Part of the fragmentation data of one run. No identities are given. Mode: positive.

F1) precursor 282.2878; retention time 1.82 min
mz=135.1688 height=15
mz=149.1102 height=22
mz=163.0914 height=16
mz=180.0010 height=33
mz=245.2164 height=25
mz=247.1711 height=100
mz=247.2862 height=16
mz=263.1570 height=19
mz=265.2037 height=77
mz=266.1154 height=12

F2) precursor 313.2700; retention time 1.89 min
mz=109.1259 height=100
mz=133.1460 height=41
mz=137.1772 height=36
mz=161.0391 height=49
mz=177.0523 height=52
mz=257.2444 height=58
mz=277.1295 height=39
mz=285.8662 height=50
mz=295.2167 height=38
mz=296.1182 height=68

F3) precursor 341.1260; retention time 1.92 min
mz=121.1565 height=41
mz=247.2331 height=64
mz=256.1469 height=38
mz=263.1469 height=31
mz=265.1764 height=100
mz=285.2382 height=36
mz=305.1638 height=34
mz=321.0105 height=46
mz=322.9052 height=46
mz=324.0148 height=51

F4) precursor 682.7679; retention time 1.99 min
mz=200.0989 height=14
mz=210.0788 height=100
mz=228.1057 height=44
mz=328.1691 height=9
mz=455.2620 height=34
mz=555.2222 height=42
mz=555.3918 height=10
mz=556.2672 height=15
mz=604.9421 height=8
mz=654.3815 height=10

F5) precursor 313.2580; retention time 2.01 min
mz=109.1463 height=56
mz=123.1468 height=54
mz=135.0342 height=56
mz=189.0118 height=52
mz=243.0223 height=42
mz=251.9118 height=49
mz=257.2180 height=100
mz=288.1468 height=45
mz=293.1173 height=45
mz=294.1977 height=43

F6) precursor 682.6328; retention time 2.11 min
mz=200.1085 height=5
mz=210.1170 height=100
mz=228.1001 height=38
mz=455.2475 height=23
mz=555.3156 height=17
mz=556.3053 height=7
mz=557.1207 height=6
mz=582.6781 height=6
mz=619.9538 height=5
mz=664.2003 height=5

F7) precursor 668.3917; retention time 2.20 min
mz=196.0854 height=21
mz=210.1338 height=100
mz=211.0461 height=15
mz=228.1363 height=32
mz=459.2277 height=11
mz=541.2286 height=18
mz=555.2314 height=11
mz=556.2130 height=12
mz=634.9884 height=11
mz=645.9854 height=11

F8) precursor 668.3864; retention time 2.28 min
mz=196.1047 height=37
mz=210.1160 height=100
mz=214.0361 height=24
mz=228.1384 height=42
mz=455.1982 height=12
mz=541.3018 height=32
mz=555.2647 height=25
mz=577.1156 height=12
mz=604.5967 height=22
mz=623.8593 height=19

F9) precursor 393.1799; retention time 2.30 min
mz=149.0283 height=32
mz=199.0681 height=18
mz=211.1190 height=21
mz=267.1321 height=25
mz=268.1612 height=100
mz=268.3189 height=19
mz=269.0878 height=44
mz=375.2113 height=37
mz=376.2637 height=75
mz=377.1467 height=42

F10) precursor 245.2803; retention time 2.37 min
mz=119.9876 height=100
mz=120.1346 height=44
mz=144.0871 height=21
mz=183.0348 height=58
mz=186.1807 height=74
mz=198.0843 height=20
mz=211.0420 height=24
mz=215.0610 height=35
mz=217.0545 height=72
mz=224.9893 height=35

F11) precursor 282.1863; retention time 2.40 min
mz=135.1236 height=31
mz=149.1459 height=28
mz=163.1085 height=34
mz=177.0766 height=25
mz=180.0058 height=79
mz=247.1821 height=97
mz=263.1408 height=43
mz=264.0941 height=18
mz=265.2217 height=100
mz=266.2102 height=24

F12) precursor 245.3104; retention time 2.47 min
mz=120.0738 height=100
mz=134.9369 height=17
mz=144.0075 height=30
mz=149.0843 height=21
mz=186.0664 height=17
mz=188.2404 height=14
mz=214.0240 height=16
mz=215.0387 height=29
mz=217.0802 height=65
mz=227.0960 height=35

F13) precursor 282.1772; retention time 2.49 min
mz=123.1285 height=14
mz=135.1074 height=23
mz=149.0674 height=16
mz=180.0224 height=54
mz=245.1709 height=15
mz=247.1493 height=100
mz=262.1262 height=10
mz=262.9804 height=20
mz=263.2752 height=13
mz=265.2247 height=89

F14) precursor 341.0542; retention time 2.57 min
mz=163.1146 height=86
mz=201.1929 height=67
mz=248.1567 height=46
mz=265.2118 height=100
mz=278.9593 height=46
mz=282.2797 height=68
mz=298.0846 height=47
mz=321.9205 height=73
mz=323.7264 height=95
mz=324.0262 height=52

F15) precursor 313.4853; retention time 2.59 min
mz=123.1023 height=26
mz=147.0284 height=28
mz=188.1784 height=50
mz=221.2701 height=33
mz=225.2248 height=30
mz=251.9407 height=44
mz=277.1780 height=32
mz=278.0575 height=25
mz=294.2029 height=27
mz=295.1354 height=100

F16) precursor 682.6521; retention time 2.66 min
mz=200.0831 height=9
mz=210.1202 height=100
mz=211.1167 height=16
mz=228.0889 height=41
mz=456.3499 height=12
mz=555.2629 height=45
mz=556.2477 height=18
mz=619.9999 height=8
mz=645.8138 height=11
mz=659.4253 height=11

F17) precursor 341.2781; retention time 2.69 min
mz=111.1469 height=71
mz=137.1629 height=100
mz=157.2015 height=74
mz=295.2093 height=57
mz=322.1363 height=72
mz=323.2319 height=55
mz=324.0352 height=95
mz=324.2836 height=77
mz=325.0754 height=74
mz=333.2130 height=73

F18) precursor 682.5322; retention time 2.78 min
mz=210.1220 height=100
mz=211.0885 height=29
mz=228.0867 height=45
mz=328.2212 height=9
mz=455.2722 height=33
mz=460.9201 height=9
mz=555.2439 height=18
mz=556.2875 height=12
mz=618.8324 height=9
mz=664.5255 height=9

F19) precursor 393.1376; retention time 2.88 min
mz=148.9339 height=40
mz=266.1446 height=22
mz=267.0911 height=30
mz=268.1755 height=100
mz=269.0697 height=60
mz=269.2370 height=25
mz=271.0230 height=19
mz=279.1168 height=53
mz=335.2189 height=18
mz=370.9029 height=17

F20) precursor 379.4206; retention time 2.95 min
mz=225.1475 height=65
mz=253.1651 height=71
mz=271.1469 height=68
mz=334.0430 height=100
mz=335.3978 height=72
mz=349.8012 height=60
mz=359.4292 height=47
mz=359.9104 height=43
mz=361.0798 height=40
mz=364.2229 height=41

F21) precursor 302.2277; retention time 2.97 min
mz=137.0178 height=15
mz=146.9279 height=5
mz=166.0558 height=100
mz=248.0220 height=5
mz=269.9906 height=5
mz=283.0751 height=26
mz=283.8275 height=5
mz=284.0502 height=7
mz=285.0740 height=74
mz=299.1278 height=8

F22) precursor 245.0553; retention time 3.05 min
mz=120.0953 height=87
mz=153.0160 height=19
mz=157.0841 height=22
mz=182.9583 height=32
mz=186.1855 height=100
mz=211.9283 height=19
mz=214.9467 height=22
mz=217.1333 height=93
mz=227.0190 height=24
mz=243.3031 height=23

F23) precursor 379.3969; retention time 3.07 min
mz=171.0357 height=38
mz=215.0541 height=45
mz=309.1616 height=46
mz=334.1359 height=85
mz=336.2729 height=51
mz=361.0689 height=37
mz=361.3674 height=44
mz=362.2120 height=42
mz=366.8211 height=36
mz=379.3981 height=100

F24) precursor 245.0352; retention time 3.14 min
mz=110.9280 height=18
mz=120.1041 height=100
mz=135.0365 height=15
mz=159.0852 height=28
mz=183.0668 height=49
mz=185.0651 height=12
mz=186.1804 height=38
mz=196.9595 height=19
mz=217.0705 height=56
mz=225.1000 height=17

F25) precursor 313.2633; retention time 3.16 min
mz=167.0571 height=63
mz=182.8656 height=52
mz=207.0976 height=93
mz=242.1996 height=47
mz=268.8401 height=43
mz=294.7343 height=51
mz=295.1049 height=100
mz=296.1602 height=57
mz=297.1107 height=48
mz=299.9283 height=50

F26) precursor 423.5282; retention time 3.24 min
mz=227.0530 height=40
mz=242.0385 height=60
mz=258.9899 height=36
mz=310.0695 height=55
mz=385.9872 height=50
mz=388.0365 height=50
mz=404.0062 height=100
mz=405.0451 height=41
mz=406.8806 height=43
mz=407.1209 height=38

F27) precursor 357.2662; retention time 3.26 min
mz=133.0603 height=88
mz=145.0515 height=56
mz=189.0660 height=49
mz=195.0980 height=30
mz=207.0677 height=29
mz=251.0524 height=30
mz=265.1721 height=38
mz=269.0870 height=39
mz=313.1104 height=60
mz=339.0862 height=100

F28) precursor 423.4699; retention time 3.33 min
mz=314.2981 height=54
mz=334.1818 height=54
mz=361.9537 height=100
mz=380.0417 height=73
mz=383.0682 height=47
mz=386.2450 height=50
mz=400.3993 height=52
mz=404.1878 height=53
mz=404.8946 height=66
mz=406.1224 height=70

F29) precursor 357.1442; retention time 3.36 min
mz=133.0662 height=62
mz=145.0726 height=47
mz=163.0585 height=22
mz=177.1114 height=25
mz=294.0667 height=61
mz=295.1284 height=46
mz=312.0335 height=100
mz=313.0598 height=65
mz=338.0582 height=37
mz=340.0749 height=21

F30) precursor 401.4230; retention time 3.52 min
mz=133.0781 height=100
mz=145.0092 height=57
mz=177.0624 height=39
mz=189.0525 height=31
mz=195.0389 height=31
mz=207.0128 height=31
mz=251.0827 height=34
mz=295.1086 height=41
mz=313.1089 height=52
mz=357.1714 height=71

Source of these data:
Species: Fungi
MS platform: amaZon X
Preparation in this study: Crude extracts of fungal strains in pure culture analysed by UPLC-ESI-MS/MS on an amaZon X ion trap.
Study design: Crude extracts of many fungal strains isolated from plant root endosphere were profiled by UPLC-ESI-MS/MS for chemotaxonomy. Each run is a different strain in pure culture.
Method: UPLC-ESI-MS/MS, amaZon X
Setting: root endosphere isolate
Material: crude extract of pure fungal culture
Study: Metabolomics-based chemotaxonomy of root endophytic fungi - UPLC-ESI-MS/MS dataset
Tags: Endophytes, Fungi
Repository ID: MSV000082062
